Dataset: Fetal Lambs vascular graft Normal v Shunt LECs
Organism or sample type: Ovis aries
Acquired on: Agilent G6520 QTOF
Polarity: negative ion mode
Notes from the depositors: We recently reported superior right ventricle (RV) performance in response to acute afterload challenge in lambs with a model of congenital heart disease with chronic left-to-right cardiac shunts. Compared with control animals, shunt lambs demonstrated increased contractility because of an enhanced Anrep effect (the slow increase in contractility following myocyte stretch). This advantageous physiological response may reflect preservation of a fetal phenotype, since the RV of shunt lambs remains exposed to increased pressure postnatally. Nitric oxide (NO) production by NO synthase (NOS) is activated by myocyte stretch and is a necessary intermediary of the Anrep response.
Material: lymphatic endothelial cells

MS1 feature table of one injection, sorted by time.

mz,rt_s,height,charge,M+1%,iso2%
300.988,1321,1.0e3,-,-,-
134.969,1321,9.2e2,-,-,-
276.945,1322,1.5e3,-,-,-
116.073,1322,7.9e2,-,-,-
458.835,1323,8.4e2,-,-,-
192.883,1324,1.6e3,-,-,-
294.889,1324,1.0e3,-,-,-
997.010,1324,8.0e2,-,-,-
1041.038,1324,8.0e2,1,38,-
358.879,1325,1.1e3,-,-,-
172.828,1325,9.8e2,-,-,-
209.008,1325,8.3e2,-,-,-
445.243,1325,8.0e2,-,-,-
473.846,1326,1.6e3,-,-,-
457.830,1326,1.1e3,-,-,-
424.839,1326,8.7e2,-,-,-
138.939,1326,8.5e2,-,-,-
191.006,1326,8.4e2,-,-,-
122.968,1327,1.0e3,-,-,-
186.975,1329,1.1e3,-,-,-
264.033,1329,9.5e2,-,-,-
282.251,1330,1.4e3,-,-,-
498.874,1330,9.6e2,-,-,-
311.170,1331,9.9e2,-,-,-
496.882,1331,8.0e2,-,-,-
172.830,1332,1.2e3,-,-,-
430.837,1332,8.7e2,-,-,-
252.902,1334,1.4e3,-,-,-
191.010,1334,8.5e2,-,-,-
199.169,1335,8.5e2,-,-,-
227.199,1335,8.5e2,-,-,-
197.035,1335,8.2e2,-,-,-
485.262,1336,9.3e2,-,-,-
256.235,1337,1.1e3,-,-,-
325.183,1337,9.5e2,-,-,-
197.041,1337,9.3e2,-,-,-
233.923,1338,1.2e3,-,-,-
214.917,1338,8.9e2,-,-,-
205.012,1339,9.5e2,-,-,-
443.257,1339,8.9e2,-,-,-
254.953,1339,8.3e2,-,-,-
399.859,1340,8.2e2,-,-,-
457.827,1341,1.1e3,-,-,-
233.043,1341,1.0e3,-,-,-
354.852,1341,8.9e2,-,-,-
518.850,1342,1.5e3,-,-,-
370.867,1343,1.5e3,-,-,-
252.905,1344,1.2e3,-,-,-
358.878,1344,1.2e3,-,-,-
122.967,1344,9.0e2,-,-,-
168.837,1344,7.9e2,-,-,-
536.804,1345,1.1e3,-,-,-
1062.016,1345,9.0e2,1,33,-
222.029,1346,1.0e3,-,-,-
305.220,1346,9.0e2,-,-,-
191.010,1346,8.3e2,-,-,-
416.873,1346,7.9e2,-,-,-
536.809,1347,1.2e3,1,41,-
416.807,1347,8.6e2,-,-,-
438.852,1348,1.5e3,-,-,-
198.955,1349,9.1e2,-,-,-
442.856,1349,8.0e2,-,-,-
500.852,1350,1.2e3,-,-,-
434.873,1350,1.0e3,-,-,-
982.279,1350,9.1e2,-,-,-
166.024,1351,9.0e2,-,-,-
176.975,1352,8.7e2,-,-,-
264.031,1353,1.1e3,-,-,-
312.899,1353,8.2e2,-,-,-
533.811,1354,9.7e2,-,-,-
300.995,1354,9.6e2,-,-,-
536.802,1356,1.5e3,-,-,-
370.871,1356,1.4e3,-,-,-
396.217,1356,9.8e2,-,-,-
638.783,1356,8.6e2,-,-,-
161.004,1356,8.4e2,-,-,-
552.817,1357,1.2e3,-,-,-
138.938,1357,1.2e3,-,-,-
176.045,1357,1.1e3,-,-,-
191.008,1357,9.9e2,-,-,-
116.072,1357,9.5e2,-,-,-
250.020,1357,8.5e2,-,-,-
286.912,1357,8.4e2,-,-,-
656.787,1358,1.1e3,-,-,-
265.034,1360,1.5e3,-,-,-
274.881,1360,1.4e3,-,-,-
214.915,1360,8.1e2,-,-,-
141.016,1362,1.7e3,-,-,-
166.020,1362,8.9e2,-,-,-
260.917,1362,8.5e2,-,-,-
134.966,1362,8.3e2,-,-,-
477.839,1362,8.1e2,-,-,-
300.988,1364,1.0e3,-,-,-
122.968,1364,8.7e2,-,-,-
436.859,1365,1.7e3,1,27,-
256.898,1365,1.3e3,-,-,-
416.804,1365,8.3e2,-,-,-
252.904,1366,1.2e3,-,-,-
579.815,1366,1.1e3,-,-,-
413.847,1366,9.4e2,-,-,-
354.851,1366,9.0e2,-,-,-
448.880,1366,8.5e2,-,-,-
312.899,1367,8.0e2,-,-,-
227.201,1367,8.0e2,-,-,-
458.827,1368,1.1e3,-,-,-
218.923,1368,1.1e3,-,-,-
205.014,1368,9.9e2,-,-,-
498.880,1368,7.9e2,-,-,-
415.870,1369,9.7e2,-,-,-
439.870,1369,9.7e2,-,-,-
223.023,1370,1.3e3,-,-,-
233.037,1370,9.2e2,-,-,-
443.257,1370,8.5e2,-,-,-
318.896,1370,8.5e2,-,-,-
223.021,1372,1.7e3,-,-,-
278.941,1372,1.2e3,-,-,-
176.975,1372,1.2e3,-,-,-
98.952,1372,1.1e3,-,-,-
406.861,1372,9.4e2,-,-,-
293.891,1373,1.2e3,-,-,-
280.939,1373,1.1e3,-,-,-
209.005,1373,1.0e3,-,-,-
253.028,1373,9.0e2,-,-,-
137.937,1373,9.0e2,-,-,-
214.915,1374,9.3e2,-,-,-
496.878,1374,8.7e2,-,-,-
442.857,1374,8.6e2,-,-,-
305.215,1375,1.0e3,-,-,-
536.807,1376,1.5e3,-,-,-
210.920,1376,8.1e2,-,-,-
294.889,1377,1.4e3,3,33,-
220.925,1377,8.3e2,-,-,-
434.871,1378,1.1e3,-,-,-
455.834,1378,8.9e2,-,-,-
312.895,1378,8.5e2,-,-,-
807.996,1379,1.2e3,-,-,-
257.923,1379,1.2e3,-,-,-
780.026,1381,1.7e3,-,-,-
318.892,1381,1.1e3,-,-,-
158.919,1381,8.7e2,-,-,-
350.843,1382,8.7e2,-,-,-
198.961,1383,8.9e2,-,-,-
191.006,1384,8.5e2,-,-,-
978.976,1384,7.9e2,-,-,-
218.922,1385,1.0e3,-,-,-
399.861,1385,8.4e2,-,-,-
500.845,1386,1.4e3,-,-,-
354.852,1386,1.1e3,-,-,-
243.968,1386,8.9e2,-,-,-
380.903,1386,8.5e2,-,-,-
436.855,1387,1.5e3,-,-,-
254.955,1388,9.9e2,-,-,-
199.170,1388,8.5e2,-,-,-
984.993,1388,8.0e2,-,-,-
233.924,1389,1.3e3,-,-,-
172.830,1390,1.2e3,-,-,-
251.016,1390,1.1e3,-,-,-
305.220,1390,9.3e2,-,-,-
274.879,1391,1.5e3,-,-,-
430.833,1391,1.1e3,-,-,-
176.980,1391,9.8e2,-,-,-
201.024,1392,1.5e3,-,-,-
176.931,1392,1.2e3,-,-,-
579.817,1392,1.0e3,-,-,-
1031.987,1393,1.1e3,-,-,-
141.017,1394,1.4e3,-,-,-
161.007,1394,8.3e2,-,-,-
253.025,1395,9.7e2,-,-,-
196.882,1396,1.5e3,-,-,-
580.812,1396,8.7e2,-,-,-
434.877,1396,8.2e2,-,-,-
205.012,1397,9.8e2,-,-,-
161.003,1397,8.0e2,-,-,-
500.846,1400,1.4e3,-,-,-
300.991,1400,1.1e3,-,-,-
462.902,1400,9.8e2,-,-,-
358.877,1401,1.6e3,-,-,-
218.926,1401,8.6e2,-,-,-
442.861,1402,8.7e2,-,-,-
259.924,1403,8.6e2,-,-,-
192.885,1404,1.6e3,-,-,-
276.944,1404,1.6e3,-,-,-
223.023,1404,1.5e3,-,-,-
278.943,1404,1.4e3,-,-,-
176.974,1404,1.2e3,-,-,-
176.931,1404,1.1e3,-,-,-
256.239,1405,1.0e3,-,-,-
430.837,1405,9.8e2,-,-,-
490.803,1405,8.7e2,-,-,-
462.896,1405,8.1e2,-,-,-
656.790,1406,1.2e3,-,-,-
176.978,1406,9.9e2,-,-,-
193.029,1407,1.6e3,-,-,-
257.924,1408,1.2e3,-,-,-
517.850,1408,1.2e3,-,-,-
519.846,1408,1.2e3,-,-,-
305.218,1410,1.1e3,-,-,-
415.871,1410,9.9e2,-,-,-
457.833,1411,1.5e3,-,-,-
265.033,1411,1.5e3,-,-,-
